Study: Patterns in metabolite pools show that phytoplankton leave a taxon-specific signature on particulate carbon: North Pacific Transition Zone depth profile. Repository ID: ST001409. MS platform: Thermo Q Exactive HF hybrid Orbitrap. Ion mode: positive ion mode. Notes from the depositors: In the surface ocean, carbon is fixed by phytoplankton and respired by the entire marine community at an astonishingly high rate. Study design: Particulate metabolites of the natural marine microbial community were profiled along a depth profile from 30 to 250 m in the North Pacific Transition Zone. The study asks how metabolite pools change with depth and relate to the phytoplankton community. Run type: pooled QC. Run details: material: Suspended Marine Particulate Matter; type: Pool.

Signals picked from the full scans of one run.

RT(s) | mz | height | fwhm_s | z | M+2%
515 | 215.094 | 2.3e5 | 218 | - | -
518 | 165.058 | 1.1e6 | 14 | 1 | 6
519 | 160.097 | 3.3e6 | 14 | 1 | -
519 | 72.081 | 3.5e5 | 24 | - | -
521 | 180.102 | 2.4e6 | 15 | 1 | -
522 | 143.082 | 7.7e6 | 15 | 1 | -
522 | 166.086 | 1.1e6 | 15 | 1 | -
522 | 126.137 | 5.4e5 | 20 | 1 | -
529 | 61.040 | 1.4e6 | 98 | - | -
529 | 121.032 | 1.1e6 | 4 | - | -
529 | 98.072 | 3.7e5 | 102 | - | -
529 | 128.954 | 3.5e5 | 5 | - | -
529 | 126.895 | 2.3e5 | 4 | - | -
534 | 198.124 | 7.7e5 | 15 | 1 | -
541 | 155.081 | 2.8e7 | 14 | 1 | -
541 | 122.108 | 2.7e5 | 4 | - | -
543 | 227.980 | 7.1e5 | 31 | - | -
543 | 225.982 | 6.2e5 | 33 | - | -
547 | 116.071 | 1.1e7 | 15 | 1 | -
549 | 70.066 | 9.4e5 | 15 | - | -
550 | 138.055 | 2.5e5 | 4 | - | -
550 | 158.118 | 2.5e5 | 15 | - | -
552 | 123.115 | 3.9e6 | 14 | 1 | -
552 | 122.108 | 9.4e5 | 11 | - | -
552 | 77.110 | 2.5e5 | 15 | - | -
552 | 121.102 | 2.3e5 | 14 | - | -
553 | 143.082 | 1.5e6 | 15 | 1 | -
557 | 129.102 | 3.9e5 | 82 | - | -
557 | 125.082 | 3.6e5 | 98 | - | -
560 | 237.911 | 4.3e5 | 15 | - | -
560 | 151.035 | 2.7e5 | 53 | 1 | 17
561 | 164.067 | 4.7e6 | 109 | 1 | 1
561 | 233.915 | 2.2e6 | 14 | 1 | 93
561 | 152.071 | 1.1e6 | 15 | 1 | -
561 | 198.089 | 2.3e5 | 15 | - | -
562 | 123.041 | 3.3e6 | 94 | 1 | 14
562 | 353.936 | 1.7e6 | 21 | 1 | 46
562 | 273.148 | 7.8e5 | 17 | 1 | 6
562 | 139.018 | 6.5e5 | 102 | - | -
562 | 111.056 | 3.5e5 | 7 | - | -
562 | 275.091 | 3.2e5 | 28 | 1 | 19
562 | 222.112 | 2.5e5 | 116 | 1 | -
562 | 147.984 | 2.3e5 | 21 | - | -
563 | 62.061 | 1.1e7 | 351 | 1 | -
563 | 139.050 | 8.2e5 | 12 | 1 | -
565 | 94.046 | 5.5e5 | 118 | - | -
568 | 166.065 | 6.7e5 | 88 | 1 | -
568 | 141.051 | 5.5e5 | 91 | 1 | -
568 | 214.099 | 3.8e5 | 212 | - | -
568 | 423.183 | 3.2e5 | 20 | 1 | 12
573 | 250.988 | 5.1e6 | 486 | - | -
577 | 166.046 | 2.3e5 | 77 | - | -
578 | 132.102 | 5.4e7 | 16 | 1 | -
578 | 166.086 | 1.3e6 | 15 | 1 | -
580 | 102.128 | 2.9e6 | 622 | 1 | -
580 | 160.097 | 4.8e5 | 16 | 1 | -
580 | 246.097 | 3.3e5 | 20 | 1 | -
583 | 178.123 | 4.6e5 | 48 | 1 | -
584 | 165.133 | 3.7e5 | 36 | - | -
587 | 182.081 | 4.4e5 | 18 | - | -
588 | 194.118 | 6.3e5 | 167 | - | -
588 | 97.076 | 3.5e5 | 48 | - | -
589 | 148.106 | 1.5e6 | 37 | - | -
591 | 63.027 | 4.9e5 | 16 | - | -
593 | 84.064 | 3.8e5 | 23 | - | -
593 | 135.047 | 1.4e8 | 16 | 1 | 5
593 | 162.112 | 5.8e6 | 18 | 1 | -
593 | 136.047 | 1.1e6 | 16 | - | -
593 | 125.038 | 2.6e5 | 33 | - | -
594 | 179.074 | 8.3e5 | 18 | - | -
599 | 193.089 | 3.7e5 | 10 | 1 | -
600 | 129.066 | 1.4e7 | 17 | 1 | -
601 | 90.092 | 5.4e5 | 44 | - | -
601 | 160.133 | 3.0e5 | 17 | 1 | -
603 | 146.118 | 8.8e6 | 19 | 1 | -
603 | 88.113 | 5.4e6 | 39 | 1 | -
603 | 104.071 | 6.7e5 | 24 | - | -
603 | 209.092 | 5.4e5 | 15 | 1 | -
604 | 84.064 | 3.6e5 | 17 | - | -
608 | 246.097 | 1.2e6 | 9 | 1 | -
609 | 236.149 | 4.4e6 | 9 | 1 | 1
615 | 61.040 | 4.7e5 | 7 | - | -
619 | 195.076 | 1.5e6 | 10 | 1 | -
621 | 145.061 | 2.3e6 | 9 | 1 | -
622 | 134.081 | 3.2e6 | 8 | 1 | -
622 | 61.040 | 3.1e5 | 28 | - | -
626 | 329.134 | 3.4e5 | 10 | 1 | -
626 | 718.021 | 2.8e5 | 4 | - | -
629 | 90.055 | 6.9e5 | 9 | - | -
631 | 259.129 | 9.5e5 | 10 | 1 | -
631 | 289.139 | 4.0e5 | 9 | 1 | -
635 | 176.128 | 4.3e6 | 8 | 1 | -
637 | 84.081 | 7.1e5 | 16 | - | -
637 | 84.064 | 4.0e5 | 28 | - | -
640 | 329.134 | 2.9e5 | 10 | 1 | -
644 | 74.097 | 2.5e6 | 10 | 1 | -
645 | 175.108 | 2.9e5 | 9 | - | -
648 | 247.058 | 3.9e5 | 8 | 1 | -
649 | 252.144 | 3.7e6 | 9 | 1 | 2
651 | 603.066 | 3.7e5 | 32 | - | -
651 | 310.550 | 2.3e5 | 26 | - | -
652 | 365.550 | 3.8e5 | 32 | - | -
652 | 416.556 | 2.3e5 | 25 | - | -
653 | 555.056 | 1.5e6 | 32 | - | -
653 | 116.119 | 1.0e6 | 8 | 1 | -
653 | 418.553 | 6.4e5 | 32 | - | -
653 | 660.064 | 3.4e5 | 32 | - | -
653 | 337.051 | 3.2e5 | 36 | - | -
653 | 389.056 | 3.2e5 | 36 | - | -
653 | 366.549 | 3.0e5 | 35 | - | -
653 | 712.568 | 2.8e5 | 28 | - | -
653 | 554.557 | 2.6e5 | 23 | - | -
653 | 421.549 | 2.5e5 | 35 | - | -
653 | 501.054 | 7.9e5 | 36 | - | -
653 | 557.053 | 3.5e5 | 33 | 1 | -
653 | 341.045 | 2.6e5 | 36 | - | -
654 | 283.050 | 5.1e5 | 40 | - | -
655 | 104.107 | 3.2e7 | 5 | 1 | -
655 | 551.062 | 2.1e6 | 32 | - | -
655 | 721.055 | 1.3e6 | 43 | - | -
655 | 550.063 | 1.1e6 | 36 | - | -
655 | 186.160 | 6.2e5 | 7 | 1 | -
655 | 364.552 | 3.5e5 | 31 | - | -
655 | 552.560 | 2.9e5 | 28 | - | -
655 | 313.546 | 2.4e5 | 32 | - | -
655 | 714.565 | 2.3e5 | 31 | - | -
656 | 713.067 | 2.2e7 | 43 | 1 | 78
656 | 711.070 | 1.8e7 | 43 | 1 | -
656 | 717.061 | 9.5e6 | 43 | 1 | 42
656 | 709.073 | 8.6e6 | 44 | 1 | -
656 | 179.074 | 3.9e6 | 12 | 1 | 6
656 | 553.059 | 3.0e6 | 32 | - | -
656 | 552.060 | 3.0e6 | 32 | - | -
656 | 554.057 | 2.4e6 | 32 | - | -
656 | 340.047 | 2.3e6 | 45 | - | -
656 | 707.076 | 2.1e6 | 43 | 1 | -
656 | 179.041 | 1.9e6 | 45 | - | -
656 | 177.044 | 1.9e6 | 45 | - | -
656 | 444.057 | 1.6e6 | 36 | 1 | -
656 | 874.074 | 1.1e6 | 30 | 1 | 79
656 | 499.057 | 1.1e6 | 36 | 1 | -
656 | 873.075 | 1.0e6 | 31 | - | -
656 | 607.060 | 9.9e5 | 30 | 1 | 56
656 | 342.044 | 9.6e5 | 44 | - | -
656 | 556.054 | 9.4e5 | 32 | - | -
656 | 872.077 | 8.3e5 | 32 | - | -
656 | 606.062 | 8.2e5 | 29 | - | -
656 | 285.047 | 8.1e5 | 41 | - | -
656 | 497.060 | 8.1e5 | 36 | - | -
656 | 419.552 | 6.4e5 | 28 | - | -
656 | 347.145 | 5.5e5 | 12 | 1 | -
656 | 287.044 | 5.4e5 | 40 | - | -
656 | 442.060 | 5.4e5 | 37 | 1 | -
656 | 604.065 | 5.3e5 | 28 | - | -
656 | 420.550 | 4.7e5 | 29 | - | -
656 | 450.048 | 4.2e5 | 37 | - | -
656 | 503.051 | 3.9e5 | 36 | - | -
656 | 311.548 | 3.8e5 | 32 | - | -
656 | 658.067 | 3.3e5 | 32 | - | -
656 | 553.558 | 3.1e5 | 28 | - | -
656 | 117.055 | 3.1e5 | 12 | - | -
656 | 723.052 | 3.0e5 | 40 | - | -
656 | 495.063 | 2.8e5 | 32 | 1 | -
656 | 344.041 | 2.4e5 | 41 | - | -
657 | 446.054 | 1.9e6 | 36 | 1 | 61
657 | 395.047 | 4.4e5 | 36 | - | -
657 | 549.065 | 3.6e5 | 29 | - | -
657 | 130.098 | 3.1e5 | 6 | - | -
657 | 392.051 | 2.9e5 | 24 | - | -
658 | 870.080 | 3.7e5 | 26 | - | -
659 | 338.050 | 3.0e6 | 43 | - | -
659 | 336.053 | 1.4e6 | 45 | - | -
659 | 605.063 | 9.3e5 | 32 | - | -
659 | 871.078 | 6.9e5 | 24 | - | -
659 | 101.108 | 6.7e5 | 6 | - | -
659 | 181.038 | 6.1e5 | 43 | - | -
659 | 339.048 | 5.7e5 | 36 | - | -
659 | 417.555 | 5.1e5 | 28 | - | -
659 | 877.070 | 4.5e5 | 26 | 1 | -
659 | 312.547 | 3.4e5 | 32 | - | -
659 | 713.566 | 3.0e5 | 32 | - | -
659 | 662.061 | 2.9e5 | 32 | - | -
659 | 99.092 | 2.5e5 | 9 | - | -
660 | 393.050 | 8.2e5 | 36 | - | -
660 | 391.053 | 7.9e5 | 37 | - | -
660 | 144.113 | 3.4e5 | 8 | - | -
660 | 207.984 | 3.3e5 | 48 | - | -
660 | 172.144 | 2.3e5 | 6 | - | -
661 | 194.010 | 2.0e6 | 39 | 1 | 78
661 | 73.077 | 1.0e6 | 6 | - | -
661 | 85.077 | 4.0e5 | 6 | - | -
661 | 198.004 | 3.9e5 | 38 | - | -
661 | 205.986 | 3.0e5 | 47 | 1 | -
662 | 198.011 | 7.5e5 | 62 | 1 | 37
662 | 87.092 | 4.3e5 | 21 | - | -
662 | 152.983 | 3.9e5 | 27 | - | -
662 | 154.980 | 2.7e5 | 22 | - | -
663 | 156.984 | 2.7e5 | 29 | - | -
663 | 289.929 | 2.7e5 | 5 | - | -
664 | 132.077 | 1.7e7 | 7 | 1 | 1
664 | 182.033 | 4.8e6 | 24 | 1 | 46
664 | 245.113 | 3.0e6 | 7 | 1 | -
664 | 141.006 | 7.4e5 | 19 | 1 | 45
664 | 176.092 | 4.8e5 | 6 | 1 | -
664 | 125.071 | 3.7e5 | 5 | - | -
665 | 93.074 | 1.4e6 | 7 | 1 | -
665 | 90.055 | 1.2e6 | 6 | - | -
667 | 157.170 | 4.8e5 | 17 | 1 | -
667 | 131.118 | 2.4e5 | 50 | - | -
668 | 126.022 | 2.6e6 | 10 | 1 | 5
668 | 157.074 | 1.0e6 | 10 | - | -
668 | 156.077 | 5.0e5 | 11 | 1 | -
668 | 230.044 | 4.5e5 | 10 | 1 | -
668 | 110.072 | 4.3e5 | 220 | - | -
668 | 111.069 | 2.7e5 | 11 | - | -
669 | 84.081 | 7.1e5 | 235 | - | -
670 | 258.110 | 5.1e6 | 9 | 1 | 1
670 | 193.053 | 1.4e6 | 10 | - | -
675 | 103.087 | 2.5e5 | 32 | - | -
678 | 218.139 | 4.5e5 | 11 | 1 | -
688 | 303.119 | 6.8e5 | 11 | 1 | -
690 | 63.064 | 3.2e5 | 29 | - | -
691 | 147.076 | 2.2e6 | 13 | 1 | 1
691 | 209.048 | 1.8e6 | 11 | 1 | 4
691 | 130.050 | 1.5e6 | 13 | 1 | -
691 | 84.045 | 3.0e5 | 14 | - | -
694 | 84.064 | 3.3e5 | 37 | - | -
694 | 125.082 | 2.7e5 | 131 | - | -
699 | 372.191 | 6.2e5 | 11 | - | -
701 | 64.017 | 3.8e6 | 4 | - | -
701 | 102.128 | 1.7e6 | 170 | 1 | -
701 | 128.954 | 1.5e6 | 6 | - | -
701 | 105.043 | 1.4e6 | 4 | - | -
701 | 112.087 | 1.4e6 | 190 | - | -
701 | 101.071 | 9.8e5 | 131 | 1 | -
701 | 122.007 | 9.2e5 | 4 | 1 | 15
701 | 135.048 | 8.7e5 | 4 | 1 | -
701 | 90.092 | 5.7e5 | 83 | - | -
701 | 120.973 | 4.1e5 | 6 | - | -
701 | 163.033 | 3.9e5 | 4 | - | -
701 | 234.077 | 3.6e5 | 4 | - | -
701 | 97.077 | 2.8e5 | 90 | - | -
701 | 180.999 | 2.4e5 | 5 | - | -
702 | 333.129 | 2.2e6 | 11 | 1 | 3
702 | 90.056 | 8.4e5 | 13 | 1 | -
708 | 104.071 | 1.1e6 | 20 | 1 | -
717 | 118.061 | 5.5e5 | 8 | - | -
718 | 88.113 | 2.6e6 | 52 | 1 | -
718 | 312.041 | 6.4e5 | 70 | - | -
718 | 114.092 | 4.4e5 | 176 | - | -
719 | 118.087 | 1.3e7 | 656 | 1 | -
719 | 95.061 | 3.2e6 | 223 | 1 | -
719 | 171.113 | 1.7e6 | 143 | - | -
719 | 124.087 | 1.5e6 | 166 | - | -
719 | 135.048 | 1.2e6 | 3 | - | -
719 | 132.102 | 7.9e5 | 72 | - | -
719 | 234.077 | 7.5e5 | 4 | - | -
719 | 186.124 | 6.1e5 | 96 | - | -
719 | 125.071 | 5.7e5 | 81 | 1 | 5
719 | 126.066 | 5.4e5 | 153 | 1 | -
719 | 104.107 | 4.4e5 | 4 | - | -
719 | 99.056 | 4.3e5 | 157 | - | -
719 | 132.077 | 4.1e5 | 4 | - | -
719 | 126.103 | 3.9e5 | 4 | - | -
719 | 97.077 | 3.9e5 | 112 | - | -
719 | 109.076 | 3.4e5 | 92 | - | -
719 | 111.056 | 3.2e5 | 119 | - | -
719 | 113.071 | 2.9e5 | 85 | - | -
719 | 138.055 | 2.9e5 | 4 | - | -
719 | 178.123 | 2.8e5 | 38 | - | -
719 | 156.991 | 2.6e5 | 4 | - | -
719 | 117.066 | 2.3e5 | 37 | - | -
719 | 245.113 | 2.3e5 | 5 | - | -
721 | 62.061 | 1.5e7 | 71 | 1 | -
721 | 76.040 | 4.0e5 | 14 | - | -
721 | 63.064 | 3.9e5 | 43 | 1 | -
723 | 148.060 | 3.2e5 | 8 | - | -
724 | 84.064 | 2.9e5 | 20 | - | -
739 | 95.044 | 3.1e5 | 71 | - | -
741 | 355.934 | 8.3e5 | 253 | - | -
741 | 353.056 | 7.6e5 | 13 | 1 | -
745 | 148.060 | 2.9e6 | 8 | 1 | -
745 | 130.050 | 6.1e5 | 8 | 1 | -
745 | 84.045 | 3.6e5 | 8 | - | -
748 | 132.102 | 3.8e5 | 48 | - | -
750 | 61.040 | 8.8e5 | 101 | - | -
753 | 104.071 | 4.1e5 | 34 | - | -
762 | 184.073 | 1.2e6 | 14 | - | -
768 | 90.092 | 5.5e5 | 25 | - | -
768 | 95.044 | 4.0e5 | 26 | - | -
769 | 125.071 | 3.7e5 | 98 | - | -
770 | 353.936 | 1.8e6 | 253 | - | -
782 | 82.014 | 7.2e5 | 76 | - | -
783 | 84.064 | 3.3e5 | 18 | - | -
784 | 90.092 | 5.3e5 | 18 | 1 | -
788 | 104.107 | 2.3e5 | 25 | - | -
791 | 71.061 | 2.9e5 | 31 | - | -
792 | 90.092 | 5.2e5 | 19 | - | -
795 | 165.071 | 7.1e5 | 121 | - | -
795 | 86.072 | 2.5e5 | 52 | - | -
795 | 227.082 | 2.3e5 | 8 | 1 | 14
798 | 82.014 | 7.7e5 | 19 | - | -
802 | 98.072 | 3.5e5 | 224 | - | -
805 | 71.061 | 3.1e5 | 26 | - | -
806 | 60.064 | 4.6e5 | 27 | - | -
807 | 367.094 | 2.5e5 | 24 | - | -
811 | 90.092 | 4.8e5 | 12 | - | -
817 | 60.065 | 3.7e5 | 5 | - | -
823 | 90.092 | 4.5e5 | 7 | - | -
831 | 179.054 | 5.1e5 | 142 | - | -
835 | 165.064 | 2.7e5 | 90 | - | -
837 | 143.049 | 9.4e5 | 150 | - | -
838 | 166.071 | 4.1e5 | 153 | - | -
845 | 227.018 | 2.9e5 | 119 | 2 | -
846 | 124.087 | 6.3e5 | 16 | - | -
846 | 167.068 | 4.2e5 | 153 | - | -
848 | 165.071 | 8.0e5 | 131 | - | -
851 | 207.073 | 3.4e5 | 93 | - | -
851 | 126.041 | 2.3e5 | 124 | - | -
856 | 314.997 | 4.2e5 | 121 | - | -
856 | 167.047 | 2.8e5 | 73 | - | -
857 | 90.092 | 4.9e5 | 31 | - | -
862 | 166.046 | 2.3e6 | 87 | 1 | 16
862 | 151.035 | 1.8e6 | 158 | 1 | -
862 | 180.044 | 7.4e5 | 168 | - | -
862 | 192.062 | 7.0e5 | 157 | 1 | -
862 | 90.092 | 4.7e5 | 22 | - | -
863 | 125.071 | 3.5e5 | 94 | - | -
867 | 313.000 | 1.5e6 | 127 | 1 | -
867 | 201.039 | 4.7e5 | 125 | - | -
867 | 200.042 | 4.0e5 | 120 | - | -
867 | 88.076 | 3.4e5 | 52 | - | -
867 | 240.022 | 3.3e5 | 165 | - | -
867 | 99.056 | 2.8e5 | 139 | - | -
868 | 139.018 | 2.7e6 | 223 | - | -
868 | 233.915 | 1.6e6 | 557 | 1 | 90
868 | 239.021 | 8.3e5 | 129 | - | -
868 | 226.021 | 2.5e5 | 109 | - | -
868 | 437.997 | 2.5e5 | 120 | - | -
869 | 181.031 | 4.8e6 | 128 | - | -
869 | 183.029 | 1.3e6 | 120 | - | -
869 | 82.014 | 9.4e5 | 73 | - | -
869 | 197.009 | 7.4e5 | 134 | - | -
869 | 241.019 | 3.3e5 | 130 | - | -
869 | 125.045 | 2.8e5 | 135 | - | -
873 | 199.042 | 1.6e6 | 127 | - | -
873 | 225.021 | 1.0e6 | 125 | - | -
873 | 104.071 | 3.4e5 | 84 | - | -
874 | 123.041 | 3.5e7 | 151 | 1 | 15
874 | 142.052 | 7.7e5 | 153 | - | -
874 | 124.087 | 7.0e5 | 26 | - | -
874 | 269.011 | 5.7e5 | 120 | - | -
874 | 165.064 | 2.8e5 | 33 | - | -
877 | 124.044 | 1.4e6 | 160 | - | -
877 | 138.027 | 2.7e5 | 148 | - | -
877 | 153.033 | 2.6e5 | 143 | - | -
879 | 97.992 | 8.4e5 | 167 | - | -
879 | 100.025 | 3.9e5 | 102 | - | -
880 | 237.911 | 3.5e5 | 284 | - | -
882 | 61.040 | 9.3e5 | 122 | - | -
884 | 90.092 | 4.4e5 | 4 | - | -
885 | 124.087 | 6.0e5 | 10 | - | -
886 | 242.977 | 2.5e5 | 4 | - | -
887 | 292.014 | 4.2e5 | 44 | - | -
888 | 116.144 | 1.2e6 | 230 | - | -
888 | 145.986 | 6.2e5 | 637 | - | -
889 | 609.863 | 2.7e5 | 25 | - | -
890 | 230.995 | 2.8e6 | 17 | - | -
890 | 114.559 | 1.3e6 | 228 | - | -
890 | 135.024 | 9.7e5 | 21 | - | -
890 | 700.857 | 3.4e5 | 26 | 1 | -
890 | 460.983 | 3.2e5 | 15 | - | -
890 | 513.893 | 2.7e5 | 29 | - | -
891 | 133.028 | 2.1e7 | 21 | - | -
891 | 248.022 | 1.4e7 | 17 | 1 | 10
891 | 391.958 | 9.7e6 | 26 | 1 | 25
891 | 317.991 | 6.1e6 | 30 | 1 | -
891 | 363.016 | 5.7e6 | 15 | - | -
891 | 593.004 | 4.8e6 | 15 | 1 | 23
891 | 580.920 | 4.6e6 | 17 | 1 | 38
891 | 478.010 | 4.2e6 | 15 | 1 | 18
891 | 695.914 | 4.2e6 | 16 | 1 | 39
891 | 707.998 | 3.0e6 | 15 | 1 | 29
891 | 810.908 | 1.6e6 | 16 | 1 | 50
891 | 822.992 | 9.7e5 | 13 | 1 | 31
891 | 365.011 | 6.6e5 | 16 | - | -
891 | 333.969 | 5.3e5 | 27 | - | -
891 | 575.977 | 4.4e5 | 15 | - | -
891 | 481.904 | 4.4e5 | 23 | - | -
891 | 699.908 | 3.3e5 | 16 | - | -
891 | 249.020 | 3.2e5 | 19 | - | -
891 | 407.936 | 2.9e5 | 21 | - | -
891 | 596.898 | 2.9e5 | 16 | - | -
891 | 584.913 | 2.8e5 | 20 | - | -
891 | 246.028 | 2.8e5 | 40 | - | -
891 | 232.991 | 2.7e5 | 16 | - | -
891 | 535.895 | 2.5e5 | 24 | - | -
891 | 448.899 | 2.5e5 | 19 | - | -
892 | 465.926 | 1.1e7 | 24 | 1 | 31
892 | 420.901 | 1.0e6 | 35 | 1 | -
